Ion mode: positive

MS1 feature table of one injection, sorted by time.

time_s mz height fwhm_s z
1001 549.511 2.7e1 2 -
1001 506.458 1.8e1 7 -
1001 480.453 1.4e1 7 -
1001 596.605 5.1e1 6 -
1001 146.983 3.4e1 10 -
1001 706.711 2.6e1 10 -
1001 259.143 1.3e1 5 -
1002 615.145 3.2e1 3 -
1002 652.662 3.2e1 5 -
1002 617.581 2.8e1 7 -
1002 534.497 2.6e1 7 -
1002 619.433 1.4e1 6 -
1002 693.703 1.3e1 5 -
1002 610.626 4.9e1 6 -
1002 647.624 2.9e1 6 -
1002 569.588 2.5e1 6 -
1002 613.181 2.3e1 7 -
1002 601.546 2.0e1 3 -
1002 301.138 1.8e1 6 -
1003 783.582 5.2e1 5 -
1003 229.140 4.3e1 10 -
1003 583.588 2.2e1 3 -
1003 675.639 2.0e1 4 -
1003 186.151 1.8e1 4 -
1003 529.387 1.7e1 4 -
1003 571.606 1.0e1 7 -
1003 615.135 4.1e1 4 -
1003 690.693 3.4e1 13 -
1003 663.671 2.5e1 7 -
1003 553.551 2.4e1 7 -
1003 520.474 2.2e1 7 -
1003 612.541 1.7e1 4 -
1003 597.504 1.7e1 6 -
1003 673.628 1.6e1 4 -
1003 639.218 1.6e1 9 -
1003 171.151 1.5e1 5 -
1004 441.299 3.8e1 5 -
1004 371.319 3.5e1 3 -
1004 643.586 2.5e1 4 -
1004 555.569 2.5e1 8 -
1004 487.360 2.2e1 13 -
1004 613.534 2.0e1 7 -
1004 383.277 1.6e1 5 -
1004 528.544 1.5e1 4 -
1004 642.590 3.1e1 11 -
1004 595.603 3.1e1 6 -
1004 603.565 2.7e1 4 -
1004 355.284 2.1e1 12 -
1004 525.515 1.5e1 4 -
1005 672.646 3.5e1 8 -
1005 633.611 3.2e1 17 -
1005 625.192 2.8e1 6 -
1005 702.678 2.6e1 7 -
1005 102.092 1.9e1 9 -
1005 186.155 1.7e1 3 -
1005 547.488 1.6e1 5 -
1005 570.585 3.6e1 5 -
1005 427.300 3.3e1 4 -
1005 684.652 2.7e1 3 -
1005 546.496 2.7e1 6 -
1005 541.558 1.8e1 11 -
1005 197.976 1.6e1 4 -
1005 385.297 9.9e0 5 -
1006 650.656 5.3e1 16 -
1006 616.585 4.9e1 6 -
1006 623.629 3.7e1 12 -
1006 600.543 3.0e1 7 -
1006 469.928 2.3e1 4 -
1006 575.402 2.0e1 8 -
1006 635.624 3.9e1 20 -
1006 215.127 3.6e1 22 -
1006 637.630 3.5e1 6 -
1006 469.921 3.3e1 5 -
1006 560.511 2.5e1 4 -
1006 561.515 2.2e1 12 -
1006 573.510 2.0e1 6 -
1006 629.580 1.9e1 8 -
1006 559.375 1.7e1 5 -
1006 440.958 1.0e1 5 -
1007 441.309 4.3e1 9 -
1007 443.326 3.2e1 4 -
1007 575.528 2.3e1 8 -
1007 627.558 2.2e1 4 -
1007 689.683 2.0e1 7 -
1007 112.088 2.0e1 4 -
1007 217.104 1.9e1 3 -
1007 534.501 3.7e1 6 1
1007 589.544 2.6e1 3 -
1007 510.495 2.6e1 13 -
1007 537.517 2.6e1 3 -
1007 471.333 1.9e1 3 -
1007 518.459 1.3e1 4 -
1008 540.547 4.3e1 15 -
1008 688.661 3.7e1 7 -
1008 362.932 3.2e1 7 -
1008 651.653 2.8e1 4 -
1008 600.552 2.7e1 7 -
1008 700.665 2.7e1 7 -
1008 487.363 2.6e1 4 -
1008 730.715 2.3e1 9 -
1008 394.296 2.1e1 5 -
1008 401.938 1.9e1 5 -
1008 173.077 1.4e1 6 -
1008 185.111 1.1e1 7 -
1008 399.298 3.5e1 9 -
1008 518.468 1.4e1 10 -
1008 673.881 1.4e1 7 -
1008 603.421 1.3e1 3 -
1008 136.026 1.1e1 4 -
1009 646.622 4.7e1 9 -
1009 524.514 4.3e1 10 -
1009 605.581 3.3e1 8 -
1009 574.539 3.1e1 5 -
1009 614.567 3.1e1 3 -
1009 229.140 3.0e1 6 -
1009 539.532 2.7e1 3 -
1009 659.616 2.2e1 2 -
1009 720.697 2.2e1 4 -
1009 654.601 2.1e1 3 -
1009 712.673 1.9e1 6 -
1009 170.099 1.6e1 11 -
1009 530.852 1.2e1 5 -
1009 678.674 4.6e1 9 -
1009 565.543 3.8e1 21 -
1009 631.608 2.9e1 4 -
1009 182.191 2.7e1 8 -
1009 549.510 2.5e1 7 -
1009 537.508 2.2e1 3 -
1009 684.642 2.0e1 5 -
1009 544.479 1.6e1 4 -
1010 653.672 2.1e1 6 -
1010 523.499 2.0e1 6 -
1010 719.700 1.8e1 3 -
1010 440.946 1.6e1 6 -
1010 359.233 1.6e1 7 -
1010 326.877 1.5e1 5 -
1010 257.142 1.4e1 6 -
1010 124.086 1.3e1 10 -
1010 538.523 4.2e1 3 -
1010 562.523 4.1e1 5 -
1010 577.545 2.9e1 5 -
1010 586.520 2.6e1 5 -
1010 698.640 2.0e1 4 -
1010 570.486 1.6e1 3 -
1010 521.489 1.5e1 5 -
1010 909.749 9.1e0 5 -
1011 588.550 4.3e1 6 -
1011 666.674 3.9e1 8 -
1011 673.631 2.7e1 6 -
1011 512.522 2.7e1 10 -
1011 547.496 2.4e1 8 -
1011 531.388 2.2e1 4 -
1011 689.671 2.0e1 5 -
1011 746.743 1.3e1 4 -
1011 486.506 1.3e1 5 -
1011 524.521 4.1e1 4 -
1011 593.570 3.8e1 5 -
1011 630.592 3.7e1 13 -
1011 603.564 2.9e1 3 -
1011 563.523 2.5e1 11 -
1011 584.510 1.8e1 5 -
1011 634.863 1.5e1 4 -
1011 669.619 1.3e1 5 -
1012 574.533 3.3e1 4 -
1012 656.618 2.7e1 4 -
1012 301.150 2.2e1 6 -
1012 742.709 1.8e1 3 -
1012 561.505 2.4e1 8 -
1012 570.595 2.2e1 3 -
1012 645.604 2.0e1 8 -
1012 301.156 1.8e1 7 -
1013 589.544 3.2e1 4 -
1013 700.681 3.0e1 5 -
1013 642.583 2.9e1 7 -
1013 569.576 1.9e1 5 -
1013 639.661 1.9e1 9 -
1013 638.645 4.3e1 2 -
1013 630.600 4.0e1 3 -
1013 427.291 3.9e1 7 -
1013 672.630 3.9e1 12 -
1013 677.684 3.0e1 11 -
1013 217.102 2.5e1 6 -
1013 556.579 2.0e1 7 -
1013 487.369 2.0e1 3 -
1013 657.598 1.9e1 4 -
1013 765.466 1.9e1 6 -
1013 612.642 1.8e1 5 -
1013 442.309 1.7e1 7 -
1013 505.433 1.1e1 7 -
1014 581.584 3.6e1 8 -
1014 625.646 3.0e1 7 -
1014 383.271 1.4e1 9 -
1014 157.084 1.0e1 14 -
1014 526.538 3.8e1 14 -
1014 469.926 3.5e1 8 -
1014 680.695 3.0e1 4 -
1014 598.619 2.2e1 9 -
1014 721.569 2.1e1 3 -
1014 585.508 1.6e1 3 -
1014 521.476 1.5e1 6 -
1014 501.343 1.5e1 4 -
1014 731.565 1.2e1 7 -
1014 173.082 1.1e1 6 -
1015 550.180 4.3e1 6 -
1015 551.185 2.7e1 6 -
1015 549.506 2.3e1 6 -
1015 496.480 2.3e1 6 -
1015 552.177 2.2e1 3 -
1015 626.542 1.6e1 3 -
1015 506.459 1.6e1 6 -
1015 513.511 1.3e1 3 -
1015 397.288 1.1e1 4 -
1015 631.589 3.0e1 6 -
1015 102.128 2.7e1 39 -
1015 146.983 2.6e1 5 -
1015 471.330 2.3e1 6 -
1015 728.696 1.7e1 4 -
1016 562.525 4.7e1 3 -
1016 430.911 3.8e1 6 -
1016 686.660 3.2e1 8 -
1016 544.127 2.8e1 3 -
1016 362.924 2.6e1 4 -
1016 675.668 2.5e1 4 -
1016 564.195 1.9e1 6 -
1016 550.526 4.7e1 13 -
1016 607.597 4.3e1 10 -
1016 702.698 2.9e1 4 -
1016 673.649 2.2e1 6 -
1016 542.562 1.9e1 6 -
1016 613.521 1.6e1 4 -
1017 144.982 4.6e1 4 -
1017 684.633 2.4e1 4 -
1017 668.606 2.2e1 5 -
1017 619.445 1.7e1 4 -
1017 617.432 1.3e1 4 -
1017 427.294 3.9e1 5 -
1017 215.127 3.8e1 6 -
1017 637.637 3.0e1 4 -
1017 559.490 2.4e1 6 -
1017 708.732 2.2e1 6 -
1017 487.368 2.0e1 5 -
1017 359.240 1.7e1 7 -
1017 406.336 1.7e1 4 -
1017 746.751 1.7e1 5 -
1017 742.692 1.4e1 6 -
1018 551.525 3.9e1 5 -
1018 526.526 3.8e1 11 -
1018 621.426 3.0e1 4 -
1018 734.760 2.5e1 9 -
1018 570.468 2.0e1 7 -
1018 112.087 1.9e1 8 -
1018 511.491 1.4e1 6 -
1018 257.133 1.3e1 7 -
1018 197.977 1.3e1 4 -
1018 542.457 1.1e1 6 -
1018 534.496 3.2e1 8 -
1018 599.517 3.0e1 4 -
1018 614.552 2.9e1 3 -
1018 633.605 2.9e1 8 -
1018 659.635 2.6e1 4 -
1018 679.677 2.3e1 3 -
1018 521.485 1.7e1 7 -
1018 217.108 1.6e1 4 -
1019 640.671 1.8e1 4 -
1019 729.703 1.1e1 4 -
1019 556.582 2.6e1 3 -
1019 504.455 1.6e1 6 -
1019 331.210 1.2e1 6 -
1020 443.333 3.7e1 4 -
1020 535.494 2.8e1 2 -
1020 718.712 2.7e1 3 -
1020 355.277 2.7e1 4 -
1020 186.151 1.3e1 3 -
1020 591.556 4.5e1 8 -
1020 498.504 1.8e1 6 -
1021 554.562 5.2e1 8 -
1021 665.678 3.5e1 7 -
1021 686.651 3.3e1 6 -
1021 716.691 3.2e1 5 -
1021 623.639 3.1e1 6 -
1021 597.616 3.0e1 4 -
1021 570.593 2.4e1 2 -
1021 217.102 2.2e1 5 -
1021 721.728 1.8e1 6 -
1021 841.774 1.7e1 4 -
1021 273.167 5.2e1 15 -
1021 602.552 4.8e1 6 -
1021 593.581 4.6e1 13 -
1021 666.671 4.1e1 6 -
1021 534.495 4.0e1 10 -
1021 399.304 3.8e1 9 -
1021 182.191 3.4e1 16 -
1021 612.545 3.3e1 7 -
1021 563.534 3.3e1 7 -
1021 691.678 2.9e1 5 -
1021 732.752 2.7e1 5 -
1021 659.625 2.6e1 6 -
1021 573.494 2.6e1 4 -
1021 696.645 2.4e1 7 -
1021 689.677 1.9e1 3 -
1022 628.572 4.3e1 5 -
1022 524.512 4.1e1 12 -
1022 588.551 3.9e1 6 -
1022 587.518 3.3e1 5 -
1022 569.591 2.9e1 6 -
1022 414.276 2.7e1 10 -
1022 556.572 2.6e1 4 -
1022 605.886 1.9e1 5 -
1022 594.411 1.8e1 3 -
1022 610.171 1.7e1 5 -
1022 740.710 1.5e1 4 -
1022 401.934 2.7e1 7 -
1022 631.600 2.2e1 4 -
1023 593.393 3.8e1 7 -
1023 391.288 2.8e1 7 -
1023 619.454 2.5e1 6 -
1023 555.560 2.5e1 5 -
1023 541.553 2.3e1 5 -
1023 392.306 2.0e1 3 -
1023 667.698 1.5e1 5 -
1023 764.729 1.3e1 4 -
1023 651.661 3.6e1 6 -
1023 539.528 3.2e1 6 -
1023 362.932 3.1e1 8 -
1023 193.160 2.0e1 4 -
1023 533.478 1.7e1 6 -
1023 667.573 1.3e1 4 -
1023 315.178 1.2e1 3 -
1024 522.507 3.2e1 4 -
1024 714.680 3.0e1 4 -
1024 556.580 2.8e1 3 -
1024 626.550 2.0e1 4 -
1024 500.517 1.3e1 6 -
1024 574.526 4.4e1 11 -
1024 304.974 4.2e1 23 -
1024 551.526 3.4e1 8 -
1024 702.688 3.4e1 7 -
1024 471.334 3.0e1 8 -
1024 640.592 2.9e1 7 -
1024 619.439 2.4e1 7 -
1024 484.486 1.7e1 12 -
1025 577.541 4.8e1 18 -
1025 690.678 4.3e1 9 -
1025 633.610 4.1e1 17 -
1025 670.624 3.7e1 4 -
1025 718.703 3.5e1 3 -
1025 546.503 3.4e1 14 -
1025 661.640 3.4e1 11 -
1025 684.641 3.3e1 8 -
1025 631.587 3.1e1 3 -
1025 593.573 5.2e1 3 -
1025 560.517 4.8e1 6 -
1025 595.598 4.3e1 4 -
1025 617.575 3.9e1 5 -
1025 563.523 3.3e1 5 -
1025 561.510 3.1e1 6 -
1025 587.533 3.0e1 7 -
1025 520.488 2.7e1 6 -
1025 657.613 2.5e1 3 -
1025 530.459 2.0e1 4 -
1025 488.386 1.9e1 6 -
1025 257.138 1.6e1 5 -
1025 555.451 1.5e1 10 -
1025 681.721 1.5e1 5 -
1025 517.444 1.3e1 6 -
1026 510.501 4.3e1 10 -
1026 716.705 3.1e1 3 -
1026 639.661 2.5e1 5 -
1026 498.494 2.0e1 4 -
1026 571.609 1.1e1 11 -
1026 637.637 4.4e1 5 -
1026 700.676 3.1e1 4 -
1026 523.503 2.9e1 10 -
1026 730.707 2.7e1 5 -
1026 605.898 2.6e1 6 -
1026 444.330 1.9e1 4 -
1026 557.570 1.7e1 6 -
1027 273.167 4.8e1 4 -
1027 666.689 4.7e1 9 -
1027 553.545 4.0e1 3 -
1027 549.515 2.9e1 7 -
1027 629.574 2.6e1 6 -
1027 714.693 2.4e1 4 -
1027 701.669 2.4e1 4 -
1027 506.472 2.2e1 7 -
1027 530.841 1.7e1 7 -
1027 672.645 4.9e1 4 -
1027 859.615 4.4e1 10 -
1027 487.362 4.3e1 8 -
1027 362.925 3.8e1 6 -
1028 628.580 4.6e1 8 -
1028 702.667 4.5e1 8 -
1028 859.597 4.4e1 10 -
1028 686.647 4.2e1 7 -
1028 728.692 3.1e1 3 -
1028 572.515 3.0e1 19 -
1028 689.664 3.0e1 8 -
1028 726.682 2.7e1 8 -
1028 496.484 2.6e1 3 -
1028 634.885 2.4e1 6 -
